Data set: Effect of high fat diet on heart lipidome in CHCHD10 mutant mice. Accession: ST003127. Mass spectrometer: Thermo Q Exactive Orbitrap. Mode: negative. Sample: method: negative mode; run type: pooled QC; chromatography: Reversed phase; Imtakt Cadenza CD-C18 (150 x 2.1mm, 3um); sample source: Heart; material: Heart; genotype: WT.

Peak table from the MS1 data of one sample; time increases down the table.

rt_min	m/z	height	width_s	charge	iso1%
7.78	632.2581	2.5e5	13	-	-
7.78	622.2398	1.7e5	7	-	-
7.78	1484.9878	1.0e5	5	1	95
7.78	1120.5876	9.9e4	9	-	-
7.78	578.3465	9.1e4	11	-	-
7.78	650.2227	8.7e4	10	-	-
7.78	693.2194	8.3e4	6	-	-
7.79	1464.9232	6.0e5	7	-	-
7.79	1442.9419	5.2e5	5	1	81
7.79	1486.9065	3.4e5	6	1	66
7.79	964.6351	3.1e5	7	1	18
7.79	481.3484	1.8e5	9	-	-
7.79	480.5893	1.6e5	5	-	-
7.79	1046.5956	1.6e5	6	-	-
7.79	672.3365	1.5e5	3	-	-
7.79	668.3974	1.5e5	6	-	-
7.79	563.2318	1.4e5	7	-	-
7.79	570.2786	1.1e5	5	-	-
7.79	1503.8814	1.1e5	3	-	-
7.79	1482.8991	1.0e5	6	-	-
7.79	984.1510	9.6e4	5	-	-
7.79	1001.5840	9.3e4	6	-	-
7.79	1053.6020	9.3e4	5	-	-
7.81	610.2670	6.9e5	11	-	-
7.81	999.5822	4.6e5	7	-	-
7.81	231.9314	3.7e5	15	-	-
7.81	283.2632	2.6e5	9	-	-
7.81	1045.5787	2.4e5	7	-	-
7.81	625.2315	1.4e5	11	-	-
7.81	480.0375	1.3e5	6	-	-
7.81	626.2375	1.2e5	4	-	-
7.81	679.2585	1.1e5	6	-	-
7.81	700.2455	1.1e5	10	-	-
7.81	822.4242	1.0e5	3	-	-
7.81	694.2263	9.8e4	4	-	-
7.82	621.2371	4.7e5	7	-	-
7.82	1082.5863	1.7e5	10	-	-
7.82	1067.5684	1.7e5	7	-	-
7.82	480.3454	6.2e5	9	-	-
7.82	600.2683	4.3e5	13	-	-
